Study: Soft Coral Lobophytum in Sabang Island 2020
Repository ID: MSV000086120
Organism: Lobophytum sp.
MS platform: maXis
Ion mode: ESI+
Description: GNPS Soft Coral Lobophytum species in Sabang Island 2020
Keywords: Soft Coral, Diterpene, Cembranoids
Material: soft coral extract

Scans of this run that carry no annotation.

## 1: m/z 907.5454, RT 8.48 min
313.2675 ... 7 / 651.2985 ... 33 / 652.3094 ... 6 / 659.3638 ... 67 / 660.3676 ... 22 / 681.4357 ... 5 / 745.4901 ... 19 / 767.4686 ... 6 / 851.5569 ... 7 / 904.7738 ... 5 / 907.5428 ... 999

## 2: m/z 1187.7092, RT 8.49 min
527.2939 ... 35 / 681.4361 ... 49 / 682.4327 ... 31 / 857.4822 ... 721 / 858.4891 ... 399 / 859.4940 ... 113 / 907.5428 ... 87 / 908.5538 ... 70 / 1185.6991 ... 41 / 1187.7076 ... 999

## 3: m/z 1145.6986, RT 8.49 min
135.0912 ... 16 / 487.2418 ... 21 / 488.2397 ... 14 / 505.2662 ... 9 / 625.4194 ... 11 / 681.4344 ... 18 / 682.4490 ... 12 / 761.4807 ... 10 / 815.4761 ... 49 / 816.4770 ... 35 / 817.4861 ... 13 / 907.5459 ... 24 / 908.5469 ... 26 / 1008.5737 ... 10 / 1141.7125 ... 10 / 1142.7096 ... 17 / 1143.7062 ... 25 / 1145.6975 ... 999

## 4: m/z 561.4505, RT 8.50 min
95.0525 ... 69 / 119.0550 ... 66 / 121.0736 ... 99 / 131.0569 ... 105 / 133.0746 ... 195 / 135.0910 ... 71 / 147.0915 ... 300 / 171.0935 ... 124 / 203.1600 ... 72 / 213.1456 ... 396 / 231.1573 ... 362 / 282.2676 ... 69 / 305.1993 ... 153 / 306.2028 ... 67 / 310.2975 ... 99 / 313.2622 ... 999 / 314.2660 ... 280 / 559.5146 ... 151

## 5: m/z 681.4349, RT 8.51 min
213.1100 ... 17 / 315.1837 ... 18 / 329.1999 ... 12 / 353.2006 ... 125 / 354.2017 ... 22 / 367.3079 ... 12 / 369.1953 ... 213 / 370.1999 ... 61 / 387.2039 ... 35 / 399.2101 ... 25 / 429.2208 ... 139 / 430.2217 ... 23 / 618.5085 ... 17 / 621.4117 ... 75 / 622.4150 ... 22 / 623.4199 ... 15 / 679.4564 ... 13 / 681.4354 ... 999

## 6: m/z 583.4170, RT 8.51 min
119.0563 ... 588 / 131.0589 ... 725 / 133.0747 ... 804 / 145.0770 ... 787 / 147.0922 ... 583 / 157.0780 ... 999 / 159.0941 ... 560 / 161.1089 ... 532 / 171.0943 ... 670 / 173.1101 ... 904 / 175.1254 ... 539 / 183.0963 ... 866 / 185.1104 ... 601 / 199.1270 ... 703 / 209.1141 ... 799 / 223.1322 ... 509 / 235.1307 ... 509 / 251.1623 ... 514

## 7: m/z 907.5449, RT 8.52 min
195.0491 ... 16 / 311.2447 ... 18 / 313.2614 ... 17 / 625.4252 ... 19 / 651.3038 ... 37 / 652.2978 ... 22 / 659.3591 ... 101 / 660.3611 ... 16 / 746.4845 ... 19 / 767.4742 ... 235 / 768.4777 ... 129 / 769.4717 ... 56 / 851.5545 ... 39 / 852.5717 ... 21 / 904.5756 ... 18 / 905.5911 ... 19 / 905.7589 ... 23 / 907.5461 ... 999

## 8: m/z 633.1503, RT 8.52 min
223.0467 ... 6 / 225.0303 ... 6 / 225.0434 ... 7 / 262.2384 ... 6 / 263.2429 ... 6 / 286.9942 ... 6 / 299.0473 ... 6 / 355.0595 ... 8 / 356.0614 ... 9 / 357.0573 ... 14 / 361.0222 ... 6 / 373.0911 ... 5 / 486.4595 ... 6 / 487.4648 ... 10 / 505.4741 ... 13 / 630.4517 ... 6 / 631.4520 ... 10 / 633.1501 ... 999

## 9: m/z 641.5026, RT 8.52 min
81.0346 ... 61 / 109.0711 ... 90 / 123.0890 ... 102 / 243.1945 ... 64 / 260.2226 ... 333 / 261.2238 ... 74 / 334.3005 ... 208 / 339.1837 ... 57 / 355.1792 ... 70 / 369.1934 ... 58 / 388.1960 ... 160 / 498.4632 ... 786 / 499.4667 ... 297 / 516.4750 ... 999 / 517.4791 ... 419 / 518.4811 ... 75 / 638.1483 ... 83 / 639.4102 ... 76

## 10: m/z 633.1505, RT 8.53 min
223.0466 ... 9 / 225.0293 ... 7 / 225.0424 ... 8 / 284.9996 ... 6 / 299.0524 ... 7 / 355.0634 ... 9 / 356.0614 ... 7 / 357.0616 ... 19 / 487.4668 ... 9 / 505.4785 ... 6 / 630.4432 ... 5 / 631.4395 ... 7 / 633.1502 ... 999

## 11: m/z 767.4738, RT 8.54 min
159.0933 ... 7 / 161.1089 ... 15 / 175.1251 ... 7 / 215.1602 ... 9 / 259.1921 ... 7 / 307.2144 ... 12 / 331.2153 ... 15 / 333.2329 ... 34 / 334.2353 ... 8 / 469.2754 ... 9 / 491.2585 ... 161 / 492.2635 ... 43 / 493.2688 ... 10 / 517.2739 ... 128 / 518.2780 ... 34 / 519.2833 ... 8 / 765.4961 ... 10 / 767.4731 ... 999

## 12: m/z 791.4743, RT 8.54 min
184.0522 ... 7 / 243.0688 ... 17 / 333.2303 ... 9 / 493.2766 ... 6 / 515.2591 ... 140 / 516.2630 ... 50 / 517.2739 ... 139 / 518.2786 ... 38 / 519.2796 ... 10 / 788.5654 ... 7 / 789.5233 ... 16 / 791.4732 ... 999

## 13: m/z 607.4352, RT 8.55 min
91.0215 ... 299 / 121.0739 ... 321 / 131.0590 ... 385 / 133.0737 ... 359 / 145.0750 ... 345 / 159.0929 ... 470 / 161.1080 ... 525 / 171.0930 ... 269 / 173.1113 ... 456 / 175.1268 ... 380 / 215.1611 ... 286 / 259.1904 ... 280 / 331.2173 ... 294 / 333.2335 ... 653 / 337.1653 ... 327 / 355.0590 ... 558 / 355.1787 ... 999 / 607.4348 ... 893

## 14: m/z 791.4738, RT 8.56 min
95.0542 ... 12 / 161.1100 ... 10 / 184.0508 ... 23 / 243.0687 ... 39 / 449.2569 ... 17 / 507.2661 ... 12 / 509.2834 ... 15 / 515.2595 ... 186 / 516.2643 ... 62 / 517.2752 ... 182 / 518.2761 ... 59 / 519.2706 ... 11 / 735.4896 ... 17 / 770.5657 ... 11 / 771.5560 ... 9 / 788.5753 ... 26 / 789.5207 ... 46 / 791.4741 ... 999

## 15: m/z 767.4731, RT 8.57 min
93.0357 ... 21 / 104.0775 ... 48 / 119.0564 ... 27 / 121.0712 ... 23 / 133.0742 ... 31 / 159.0924 ... 44 / 257.1743 ... 26 / 331.2193 ... 29 / 333.2325 ... 35 / 491.2547 ... 152 / 517.2717 ... 135 / 518.2798 ... 46 / 746.5576 ... 23 / 764.4729 ... 21 / 764.5703 ... 56 / 765.4705 ... 57 / 765.5539 ... 38 / 767.4755 ... 999

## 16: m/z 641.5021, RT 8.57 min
81.0348 ... 86 / 95.0523 ... 97 / 109.0716 ... 86 / 165.1413 ... 64 / 243.1956 ... 78 / 260.2221 ... 338 / 261.2255 ... 76 / 334.2991 ... 249 / 335.3040 ... 86 / 339.1790 ... 69 / 355.1794 ... 67 / 388.1945 ... 91 / 498.4631 ... 696 / 499.4663 ... 345 / 516.4734 ... 999 / 517.4781 ... 419 / 518.4779 ... 80 / 639.4077 ... 106

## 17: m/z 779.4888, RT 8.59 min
184.0528 ... 45 / 301.1996 ... 38 / 353.2000 ... 282 / 354.2017 ... 74 / 449.2613 ... 721 / 450.2653 ... 227 / 451.2750 ... 40 / 777.4713 ... 51 / 779.4879 ... 999

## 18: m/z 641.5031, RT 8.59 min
109.0708 ... 80 / 243.1951 ... 83 / 260.2231 ... 396 / 280.2527 ... 64 / 334.2984 ... 241 / 335.3101 ... 62 / 339.1836 ... 109 / 341.1957 ... 66 / 355.1795 ... 116 / 387.2060 ... 133 / 498.4639 ... 728 / 499.4659 ... 329 / 500.4755 ... 64 / 516.4755 ... 999 / 517.4786 ... 512 / 518.4838 ... 73 / 584.3892 ... 67 / 639.4035 ... 152

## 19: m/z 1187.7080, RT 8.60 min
109.0694 ... 6 / 226.9300 ... 9 / 245.1289 ... 7 / 517.2726 ... 6 / 585.4054 ... 6 / 591.4011 ... 6 / 625.4213 ... 37 / 626.4274 ... 18 / 750.4767 ... 8 / 831.4165 ... 6 / 855.4633 ... 9 / 857.4847 ... 106 / 858.4913 ... 65 / 859.5092 ... 6 / 860.4892 ... 7 / 1184.6512 ... 8 / 1185.7039 ... 17 / 1187.7081 ... 999

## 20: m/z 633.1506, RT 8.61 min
123.0878 ... 44 / 133.0747 ... 61 / 147.0905 ... 48 / 161.1123 ... 45 / 184.8675 ... 71 / 248.1109 ... 42 / 303.2240 ... 56 / 317.1594 ... 47 / 329.1588 ... 41 / 339.1788 ... 41 / 356.1803 ... 39 / 375.2065 ... 45 / 376.2126 ... 38 / 487.4695 ... 178 / 505.4817 ... 53 / 630.4420 ... 94 / 631.3970 ... 224 / 633.1495 ... 999

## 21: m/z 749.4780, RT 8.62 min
339.1829 ... 351 / 340.1863 ... 72 / 433.2665 ... 175 / 434.2705 ... 48 / 747.5605 ... 18 / 749.4771 ... 999

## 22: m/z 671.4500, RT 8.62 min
315.1839 ... 9 / 337.1679 ... 7 / 355.1800 ... 166 / 356.1828 ... 42 / 373.1907 ... 29 / 415.2046 ... 66 / 416.2056 ... 18 / 611.4283 ... 119 / 612.4325 ... 51 / 613.4361 ... 8 / 669.4181 ... 17 / 671.4499 ... 999

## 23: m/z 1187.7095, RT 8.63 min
353.1687 ... 28 / 527.3020 ... 68 / 625.4203 ... 61 / 626.4288 ... 34 / 671.4543 ... 34 / 672.4501 ... 30 / 693.4325 ... 31 / 749.4791 ... 67 / 750.4747 ... 60 / 751.4996 ... 34 / 781.4830 ... 38 / 797.4557 ... 34 / 855.4802 ... 36 / 857.4818 ... 341 / 858.4899 ... 203 / 859.4871 ... 103 / 1185.6879 ... 63 / 1187.7137 ... 999

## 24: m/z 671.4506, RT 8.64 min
187.0913 ... 10 / 315.1866 ... 10 / 329.1628 ... 10 / 337.1656 ... 11 / 355.1793 ... 242 / 356.1829 ... 60 / 357.1908 ... 11 / 373.1903 ... 42 / 374.1975 ... 10 / 415.2014 ... 68 / 416.2066 ... 16 / 611.4296 ... 130 / 612.4313 ... 53 / 613.4387 ... 12 / 669.4242 ... 20 / 671.4500 ... 999

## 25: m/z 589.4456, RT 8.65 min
147.0562 ... 157 / 169.0785 ... 370 / 171.0953 ... 212 / 185.1118 ... 189 / 187.0905 ... 260 / 195.0964 ... 327 / 197.0757 ... 168 / 213.1090 ... 666 / 215.0888 ... 164 / 231.1222 ... 484 / 279.1613 ... 269 / 297.1726 ... 632 / 298.1767 ... 165 / 315.1835 ... 999 / 316.1878 ... 195 / 333.1958 ... 251 / 587.5466 ... 646 / 589.4461 ... 167

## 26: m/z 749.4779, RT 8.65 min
184.0505 ... 19 / 303.2057 ... 27 / 321.3048 ... 21 / 339.1836 ... 289 / 340.1859 ... 57 / 341.1945 ... 15 / 428.3683 ... 19 / 431.2457 ... 16 / 433.2664 ... 187 / 434.2678 ... 72 / 461.2263 ... 41 / 462.2262 ... 18 / 732.4788 ... 17 / 746.5045 ... 23 / 746.5984 ... 35 / 747.4847 ... 47 / 747.5627 ... 36 / 749.4775 ... 999

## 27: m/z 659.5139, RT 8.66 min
126.0038 ... 41 / 245.2106 ... 44 / 262.2385 ... 689 / 263.2408 ... 126 / 278.2337 ... 42 / 292.2503 ... 53 / 296.2469 ... 201 / 297.2496 ... 43 / 350.2965 ... 72 / 486.4616 ... 79 / 498.4659 ... 62 / 516.4752 ... 853 / 517.4775 ... 322 / 518.4814 ... 87 / 534.4854 ... 999 / 535.4896 ... 398 / 536.4932 ... 60 / 657.4317 ... 55

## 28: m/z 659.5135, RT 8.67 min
126.0036 ... 51 / 245.2097 ... 55 / 262.2388 ... 703 / 263.2417 ... 140 / 274.2394 ... 53 / 278.2354 ... 54 / 292.2531 ... 47 / 296.2473 ... 174 / 350.2967 ... 76 / 486.4632 ... 89 / 498.4643 ... 67 / 516.4745 ... 847 / 517.4779 ... 331 / 518.4826 ... 50 / 534.4857 ... 999 / 535.4888 ... 353 / 536.4922 ... 81

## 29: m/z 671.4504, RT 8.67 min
231.1203 ... 7 / 297.1767 ... 7 / 315.1830 ... 11 / 337.1688 ... 10 / 339.1843 ... 14 / 355.1799 ... 144 / 356.1842 ... 43 / 356.3425 ... 12 / 369.1972 ... 35 / 370.1970 ... 10 / 373.1915 ... 38 / 415.2023 ... 56 / 416.2039 ... 21 / 611.4283 ... 158 / 612.4335 ... 59 / 613.4311 ... 16 / 669.4219 ... 21 / 671.4498 ... 999

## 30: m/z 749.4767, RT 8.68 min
184.0535 ... 27 / 339.1831 ... 478 / 340.1875 ... 90 / 433.2664 ... 317 / 434.2706 ... 86 / 461.2260 ... 63 / 462.2327 ... 24 / 747.4605 ... 85 / 749.4767 ... 999

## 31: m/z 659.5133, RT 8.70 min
126.0042 ... 41 / 245.2115 ... 65 / 262.2384 ... 671 / 263.2422 ... 155 / 278.2345 ... 45 / 292.2508 ... 51 / 296.2464 ... 165 / 350.2968 ... 70 / 369.1959 ... 57 / 486.4644 ... 80 / 498.4637 ... 71 / 516.4749 ... 842 / 517.4781 ... 331 / 518.4831 ... 67 / 534.4862 ... 999 / 535.4885 ... 383 / 536.4919 ... 74 / 657.4345 ... 356

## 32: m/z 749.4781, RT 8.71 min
184.0516 ... 18 / 339.1841 ... 335 / 340.1869 ... 69 / 431.2485 ... 16 / 433.2649 ... 177 / 434.2703 ... 56 / 461.2222 ... 21 / 747.4617 ... 57 / 749.4775 ... 999

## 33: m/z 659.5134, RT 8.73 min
245.2099 ... 50 / 262.2383 ... 616 / 263.2420 ... 129 / 292.2511 ... 49 / 296.2461 ... 140 / 350.2971 ... 62 / 369.1956 ... 207 / 429.2183 ... 104 / 486.4636 ... 56 / 498.4656 ... 66 / 516.4750 ... 796 / 517.4792 ... 287 / 518.4803 ... 51 / 534.4858 ... 841 / 535.4889 ... 362 / 536.4941 ... 72 / 597.4113 ... 63 / 657.4349 ... 999

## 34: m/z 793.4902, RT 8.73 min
184.0515 ... 19 / 491.2549 ... 74 / 492.2583 ... 15 / 507.2662 ... 44 / 508.2765 ... 15 / 509.2856 ... 24 / 517.2750 ... 177 / 518.2763 ... 46 / 527.2957 ... 103 / 528.3032 ... 16 / 543.2890 ... 22 / 657.4337 ... 15 / 735.5060 ... 14 / 772.5744 ... 14 / 790.5881 ... 39 / 791.4824 ... 27 / 791.5974 ... 22 / 793.4899 ... 999

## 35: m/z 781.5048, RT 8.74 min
184.0517 ... 14 / 307.2148 ... 36 / 309.2328 ... 32 / 353.2005 ... 292 / 354.2015 ... 63 / 355.2088 ... 13 / 449.2613 ... 181 / 450.2638 ... 43 / 451.2767 ... 109 / 452.2811 ... 33 / 779.4902 ... 91 / 781.5038 ... 999

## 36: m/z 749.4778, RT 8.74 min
184.0517 ... 65 / 339.1827 ... 999 / 340.1872 ... 230 / 413.2579 ... 319 / 414.2624 ... 110 / 431.2500 ... 109 / 433.2649 ... 195 / 434.2698 ... 70 / 461.2278 ... 217 / 462.2308 ... 59 / 746.4800 ... 85 / 747.4616 ... 676 / 749.4788 ... 949

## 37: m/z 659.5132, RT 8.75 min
245.2109 ... 61 / 262.2386 ... 725 / 263.2422 ... 133 / 274.2393 ... 54 / 292.2506 ... 47 / 296.2460 ... 164 / 350.2965 ... 67 / 355.1793 ... 64 / 369.1959 ... 75 / 486.4633 ... 78 / 498.4614 ... 58 / 516.4749 ... 805 / 517.4793 ... 312 / 518.4803 ... 66 / 534.4859 ... 999 / 535.4893 ... 390 / 536.4926 ... 92 / 657.4343 ... 440

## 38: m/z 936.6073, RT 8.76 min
184.0517 ... 13 / 339.1828 ... 6 / 347.0838 ... 6 / 491.2590 ... 7 / 527.3108 ... 8 / 625.4174 ... 7 / 743.4781 ... 8 / 765.5134 ... 8 / 767.4758 ... 29 / 768.4762 ... 11 / 769.4830 ... 7 / 793.4895 ... 47 / 794.4933 ... 32 / 795.5013 ... 9 / 933.5663 ... 6 / 933.6399 ... 7 / 934.5668 ... 8 / 936.6063 ... 999

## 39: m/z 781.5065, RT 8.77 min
135.0892 ... 65 / 184.0554 ... 77 / 215.1635 ... 58 / 233.1727 ... 76 / 307.2156 ... 338 / 309.2296 ... 360 / 310.2341 ... 95 / 311.2437 ... 79 / 353.1991 ... 395 / 354.2011 ... 67 / 413.2616 ... 59 / 449.2625 ... 159 / 450.2638 ... 59 / 451.2777 ... 181 / 452.2789 ... 61 / 778.5834 ... 59 / 779.4856 ... 237 / 781.5026 ... 999

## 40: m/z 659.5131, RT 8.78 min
126.0037 ... 52 / 245.2124 ... 54 / 262.2388 ... 657 / 263.2423 ... 132 / 274.2405 ... 51 / 296.2466 ... 165 / 350.2951 ... 62 / 355.1798 ... 48 / 369.1969 ... 56 / 486.4643 ... 86 / 498.4627 ... 67 / 516.4750 ... 798 / 517.4780 ... 328 / 518.4803 ... 62 / 534.4857 ... 999 / 535.4902 ... 361 / 536.4941 ... 76 / 657.4333 ... 266

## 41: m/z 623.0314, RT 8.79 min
289.9307 ... 35 / 331.9435 ... 59 / 339.1842 ... 45 / 351.9519 ... 56 / 393.9652 ... 171 / 413.9702 ... 115 / 415.9675 ... 107 / 455.9821 ... 117 / 457.9778 ... 39 / 475.9898 ... 146 / 477.9842 ... 247 / 487.3711 ... 48 / 540.0035 ... 805 / 541.0071 ... 85 / 558.0150 ... 273 / 623.0316 ... 999

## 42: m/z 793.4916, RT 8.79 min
184.0516 ... 95 / 449.2597 ... 71 / 450.2672 ... 102 / 459.2971 ... 63 / 467.2737 ... 69 / 491.2637 ... 84 / 507.2698 ... 427 / 508.2704 ... 106 / 509.2809 ... 82 / 517.2747 ... 99 / 527.2961 ... 969 / 528.2996 ... 190 / 735.4955 ... 93 / 772.5759 ... 90 / 790.5861 ... 203 / 791.4846 ... 253 / 791.5888 ... 151 / 793.4928 ... 999

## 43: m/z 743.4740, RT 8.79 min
109.0726 ... 79 / 263.1463 ... 333 / 264.1507 ... 165 / 339.1870 ... 167 / 353.2006 ... 70 / 431.2583 ... 90 / 467.2597 ... 80 / 484.2745 ... 94 / 491.2635 ... 153 / 493.2791 ... 78 / 538.3465 ... 119 / 591.4388 ... 74 / 722.5128 ... 182 / 722.5638 ... 65 / 740.4938 ... 412 / 740.5149 ... 432 / 741.4965 ... 319 / 743.4717 ... 999

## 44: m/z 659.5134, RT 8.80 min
119.0565 ... 50 / 245.2087 ... 64 / 262.2388 ... 775 / 263.2426 ... 142 / 274.2406 ... 50 / 292.2500 ... 65 / 296.2455 ... 196 / 297.2500 ... 49 / 350.2969 ... 79 / 486.4636 ... 104 / 498.4628 ... 91 / 516.4744 ... 879 / 517.4781 ... 328 / 518.4800 ... 60 / 534.4863 ... 999 / 535.4887 ... 369 / 536.4941 ... 86 / 657.4330 ... 88

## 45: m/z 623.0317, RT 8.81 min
289.9290 ... 37 / 331.9433 ... 63 / 351.9502 ... 44 / 393.9639 ... 147 / 413.9698 ... 96 / 415.9656 ... 93 / 455.9830 ... 111 / 475.9897 ... 153 / 477.9858 ... 280 / 478.9828 ... 41 / 540.0043 ... 759 / 541.0068 ... 89 / 558.0139 ... 238 / 623.0319 ... 999

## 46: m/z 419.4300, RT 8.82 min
123.0511 ... 5 / 293.2823 ... 80 / 294.2855 ... 20 / 349.3475 ... 54 / 350.3508 ... 22 / 361.1776 ... 7 / 363.3650 ... 105 / 364.3656 ... 17 / 417.2474 ... 6 / 419.4299 ... 999

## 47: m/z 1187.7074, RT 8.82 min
151.0868 ... 24 / 184.0519 ... 29 / 293.1433 ... 25 / 421.2014 ... 27 / 611.4439 ... 32 / 683.4232 ... 24 / 684.4312 ... 24 / 728.5176 ... 25 / 733.4695 ... 29 / 823.5112 ... 31 / 857.4890 ... 80 / 858.4809 ... 75 / 859.4928 ... 35 / 909.5626 ... 65 / 910.5613 ... 75 / 1101.3843 ... 23 / 1185.6998 ... 53 / 1187.7091 ... 999

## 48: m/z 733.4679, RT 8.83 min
184.0521 ... 10 / 231.1223 ... 10 / 297.1711 ... 13 / 343.1740 ... 9 / 369.1957 ... 194 / 370.1982 ... 44 / 387.2067 ... 22 / 429.2191 ... 95 / 430.2251 ... 23 / 449.2629 ... 15 / 450.2646 ... 9 / 673.4443 ... 50 / 674.4481 ... 22 / 733.4673 ... 999

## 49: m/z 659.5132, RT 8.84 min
245.2099 ... 44 / 262.2382 ... 691 / 263.2417 ... 126 / 274.2398 ... 40 / 292.2497 ... 62 / 296.2471 ... 182 / 350.2948 ... 52 / 486.4656 ... 63 / 498.4650 ... 42 / 516.4752 ... 711 / 517.4803 ... 335 / 518.4824 ... 65 / 534.4860 ... 999 / 535.4886 ... 321 / 536.4921 ... 69 / 641.5053 ... 43 / 657.4344 ... 104

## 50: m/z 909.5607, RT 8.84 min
313.2616 ... 9 / 653.3156 ... 22 / 654.3202 ... 10 / 659.3603 ... 59 / 660.3643 ... 20 / 661.3713 ... 5 / 747.5102 ... 10 / 909.5601 ... 999

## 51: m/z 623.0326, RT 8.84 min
289.9321 ... 74 / 329.9485 ... 41 / 331.9432 ... 102 / 351.9514 ... 83 / 353.9456 ... 41 / 393.9630 ... 178 / 413.9701 ... 122 / 415.9660 ... 105 / 455.9829 ... 127 / 457.9781 ... 54 / 475.9900 ... 216 / 477.9860 ... 336 / 478.9820 ... 42 / 540.0045 ... 873 / 541.0078 ... 85 / 558.0164 ... 293 / 559.0175 ... 43 / 623.0318 ... 999

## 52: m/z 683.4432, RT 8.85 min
147.9883 ... 31 / 353.2007 ... 682 / 354.2031 ... 177 / 355.1798 ... 50 / 369.1976 ... 187 / 370.1964 ... 36 / 429.2197 ... 76 / 430.2226 ... 30 / 556.4672 ... 108 / 557.4733 ... 34 / 574.4778 ... 94 / 575.4879 ... 36 / 623.4313 ... 53 / 625.4397 ... 68 / 626.4521 ... 28 / 681.4173 ... 41 / 681.4926 ... 101 / 683.4464 ... 999

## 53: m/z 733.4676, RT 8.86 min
184.0511 ... 10 / 297.1739 ... 13 / 329.2006 ... 16 / 343.1811 ... 11 / 369.1959 ... 209 / 370.2000 ... 48 / 387.2064 ... 28 / 388.2101 ... 10 / 429.2189 ... 103 / 430.2232 ... 29 / 449.2547 ... 10 / 673.4463 ... 53 / 674.4512 ... 23 / 733.4680 ... 999

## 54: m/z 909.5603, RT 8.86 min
313.2656 ... 7 / 314.2678 ... 6 / 497.3004 ... 6 / 653.3168 ... 27 / 654.3192 ... 6 / 659.3638 ... 64 / 660.3647 ... 21 / 747.4987 ... 15 / 748.5062 ... 5 / 769.4904 ... 6 / 909.5594 ... 999

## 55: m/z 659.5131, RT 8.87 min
245.2098 ... 60 / 262.2381 ... 688 / 263.2433 ... 130 / 292.1415 ... 74 / 292.2493 ... 71 / 296.2451 ... 223 / 350.2950 ... 65 / 486.4618 ... 69 / 498.4656 ... 71 / 516.4755 ... 852 / 517.4782 ... 327 / 518.4850 ... 65 / 534.4871 ... 999 / 535.4904 ... 382 / 536.4904 ... 86 / 598.4059 ... 60 / 657.4313 ... 77 / 659.5076 ... 80

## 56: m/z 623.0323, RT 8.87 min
289.9317 ... 55 / 331.9448 ... 88 / 351.9531 ... 62 / 373.9575 ... 37 / 393.9641 ... 146 / 413.9710 ... 108 / 415.9647 ... 128 / 455.9827 ... 139 / 457.9799 ... 43 / 475.9880 ... 139 / 477.9862 ... 264 / 540.0048 ... 777 / 541.0080 ... 74 / 558.0150 ... 234 / 623.0323 ... 999

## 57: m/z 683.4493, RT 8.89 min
147.9883 ... 24 / 353.1998 ... 169 / 354.2064 ... 37 / 369.1965 ... 187 / 370.1980 ... 43 / 387.2050 ... 25 / 429.2169 ... 82 / 430.2210 ... 29 / 556.4711 ... 55 / 557.4730 ... 30 / 574.4792 ... 110 / 575.4872 ... 33 / 623.4238 ... 60 / 624.4339 ... 30 / 625.4412 ... 32 / 626.4393 ... 20 / 681.4980 ... 90 / 683.4489 ... 999

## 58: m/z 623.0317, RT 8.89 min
287.9339 ... 38 / 331.9430 ... 69 / 351.9515 ... 57 / 353.9479 ... 37 / 371.2081 ... 63 / 393.9647 ... 171 / 413.9712 ... 96 / 415.9649 ... 140 / 455.9831 ... 174 / 457.9792 ... 43 / 475.9896 ... 177 / 477.9850 ... 296 / 478.9848 ... 44 / 540.0037 ... 848 / 541.0051 ... 109 / 558.0155 ... 259 / 623.0316 ... 999

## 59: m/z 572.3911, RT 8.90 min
175.0919 ... 31 / 202.1037 ... 90 / 220.1130 ... 44 / 230.1006 ... 41 / 248.1120 ... 186 / 249.1167 ... 28 / 266.1241 ... 159 / 267.1245 ... 36 / 288.1093 ... 54 / 289.1656 ... 43 / 317.1592 ... 50 / 400.2385 ... 123 / 401.2437 ... 32 / 460.2631 ... 190 / 461.2624 ... 52 / 512.3655 ... 156 / 513.3764 ... 69 / 572.3904 ... 999

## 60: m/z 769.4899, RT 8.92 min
184.0517 ... 8 / 185.0241 ... 5 / 217.1760 ... 6 / 309.2324 ... 8 / 333.2335 ... 12 / 471.2897 ... 6 / 493.2740 ... 121 / 494.2794 ... 31 / 495.2818 ... 13 / 517.2751 ... 130 / 518.2797 ... 42 / 519.2753 ... 8 / 703.4783 ... 6 / 766.4829 ... 9 / 767.4886 ... 14 / 769.4893 ... 999

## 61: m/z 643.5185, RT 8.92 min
262.2388 ... 603 / 263.2419 ... 114 / 280.2504 ... 219 / 281.2540 ... 42 / 500.4798 ... 923 / 501.4832 ... 349 / 502.4875 ... 61 / 518.4902 ... 999 / 519.4944 ... 379 / 520.4966 ... 69 / 625.5084 ... 43

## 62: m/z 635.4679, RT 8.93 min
93.0369 ... 249 / 95.0536 ... 250 / 107.0552 ... 253 / 119.0564 ... 307 / 135.0890 ... 244 / 145.0768 ... 318 / 149.1084 ... 223 / 159.0913 ... 237 / 161.1093 ... 373 / 185.1109 ... 314 / 285.2114 ... 238 / 333.2314 ... 902 / 334.2345 ... 218 / 355.1789 ... 817 / 632.4407 ... 258 / 633.1489 ... 226 / 633.4495 ... 302 / 635.4621 ... 999

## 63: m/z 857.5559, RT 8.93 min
105.0400 ... 121 / 109.0715 ... 129 / 119.0558 ... 138 / 145.0743 ... 113 / 161.1100 ... 219 / 171.0938 ... 120 / 184.0522 ... 211 / 185.1103 ... 125 / 201.1480 ... 114 / 259.1904 ... 137 / 267.1959 ... 154 / 285.2060 ... 267 / 333.2318 ... 999 / 334.2374 ... 207 / 359.2510 ... 295 / 687.4836 ... 836 / 688.4875 ... 235 / 855.5289 ... 131

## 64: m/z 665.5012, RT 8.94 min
129.9756 ... 170 / 147.9882 ... 881 / 203.0876 ... 42 / 300.2764 ... 61 / 329.1023 ... 95 / 333.1958 ... 57 / 357.1007 ... 69 / 381.1949 ... 55 / 389.1285 ... 82 / 538.5165 ... 198 / 539.5236 ... 73 / 540.4732 ... 937 / 541.4772 ... 388 / 542.4805 ... 67 / 558.4847 ... 947 / 559.4872 ... 337 / 560.4906 ... 77 / 665.5004 ... 999

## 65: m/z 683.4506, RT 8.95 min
137.0326 ... 22 / 169.9727 ... 63 / 175.0527 ... 25 / 329.1999 ... 30 / 353.1994 ... 523 / 354.2043 ... 81 / 355.1815 ... 84 / 369.1955 ... 196 / 370.2007 ... 35 / 409.2665 ... 21 / 429.2178 ... 103 / 574.4808 ... 36 / 575.4818 ... 27 / 623.4290 ... 60 / 681.4185 ... 21 / 681.4931 ... 39 / 683.4508 ... 999

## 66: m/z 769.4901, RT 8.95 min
184.0537 ... 82 / 213.9125 ... 78 / 229.9112 ... 61 / 231.9275 ... 52 / 437.1873 ... 54 / 485.1979 ... 59 / 493.2770 ... 127 / 507.1667 ... 58 / 508.1697 ... 124 / 517.2777 ... 139 / 687.4778 ... 86 / 712.3966 ... 67 / 730.4109 ... 145 / 744.3745 ... 59 / 766.5055 ... 121 / 767.4835 ... 94 / 767.5234 ... 92 / 769.4893 ... 999

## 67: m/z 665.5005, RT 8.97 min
129.9758 ... 147 / 147.9886 ... 788 / 300.2793 ... 57 / 538.5161 ... 163 / 539.5208 ... 78 / 540.4736 ... 839 / 541.4769 ... 383 / 542.4795 ... 58 / 558.4844 ... 901 / 559.4891 ... 344 / 560.4930 ... 78 / 665.5006 ... 999

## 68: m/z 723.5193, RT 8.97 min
262.2397 ... 12 / 280.2484 ... 15 / 467.2769 ... 21 / 500.4813 ... 39 / 501.4864 ... 14 / 518.4893 ... 42 / 519.4904 ... 13 / 639.4247 ... 13 / 658.5369 ... 24 / 659.5416 ... 9 / 661.5140 ... 51 / 662.5205 ... 19 / 663.4915 ... 12 / 689.3975 ... 10 / 720.4812 ... 59 / 720.5681 ... 10 / 721.5014 ... 60 / 723.5191 ... 999

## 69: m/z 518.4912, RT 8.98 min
83.0505 ... 43 / 91.0216 ... 65 / 93.0377 ... 51 / 97.0688 ... 42 / 119.0564 ... 77 / 133.0736 ... 44 / 245.2114 ... 60 / 256.2490 ... 81 / 262.2386 ... 191 / 280.2511 ... 479 / 281.2542 ... 74 / 334.3010 ... 73 / 500.4808 ... 999 / 501.4821 ... 355 / 502.4829 ... 67 / 518.4880 ... 363

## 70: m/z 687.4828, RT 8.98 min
151.9594 ... 31 / 169.9731 ... 156 / 350.2999 ... 41 / 353.1996 ... 128 / 354.2111 ... 20 / 355.1805 ... 33 / 356.1858 ... 23 / 369.1951 ... 35 / 370.2004 ... 33 / 399.2065 ... 21 / 518.4875 ... 19 / 578.5087 ... 21 / 625.4417 ... 66 / 626.4469 ... 35 / 684.4534 ... 207 / 685.4528 ... 165 / 685.5218 ... 26 / 687.4813 ... 999

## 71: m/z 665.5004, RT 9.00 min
129.9758 ... 153 / 147.9885 ... 945 / 300.2774 ... 49 / 538.5170 ... 196 / 539.5200 ... 75 / 540.4736 ... 915 / 541.4761 ... 324 / 542.4778 ... 75 / 558.4843 ... 983 / 559.4872 ... 422 / 560.4915 ... 69 / 665.5002 ... 999

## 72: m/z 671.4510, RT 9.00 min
276.2556 ... 58 / 306.9664 ... 36 / 350.2958 ... 63 / 369.1945 ... 210 / 370.1998 ... 43 / 387.2040 ... 43 / 429.2174 ... 123 / 500.4768 ... 31 / 518.4876 ... 29 / 530.4935 ... 62 / 531.4983 ... 26 / 548.5018 ... 120 / 549.5075 ... 37 / 611.4267 ... 71 / 612.4369 ... 24 / 668.5054 ... 22 / 669.4361 ... 22 / 671.4496 ... 999

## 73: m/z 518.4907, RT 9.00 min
91.0200 ... 45 / 95.0523 ... 49 / 97.0692 ... 55 / 107.0542 ... 57 / 109.0733 ... 46 / 119.0569 ... 56 / 133.0749 ... 52 / 256.2477 ... 68 / 262.2370 ... 152 / 280.2502 ... 461 / 281.2518 ... 88 / 500.4804 ... 999 / 501.4835 ... 427 / 502.4845 ... 76 / 518.4904 ... 392

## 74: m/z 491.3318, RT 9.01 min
123.0112 ... 94 / 123.0865 ... 53 / 154.0986 ... 75 / 163.0481 ... 54 / 165.0675 ... 272 / 166.0672 ... 60 / 197.0628 ... 53 / 205.0678 ... 90 / 233.0956 ... 58 / 275.1586 ... 59 / 366.2851 ... 69 / 379.2019 ... 251 / 380.2047 ... 53 / 488.4102 ... 172 / 489.3070 ... 120 / 489.3939 ... 125 / 489.4293 ... 96 / 491.3311 ... 999
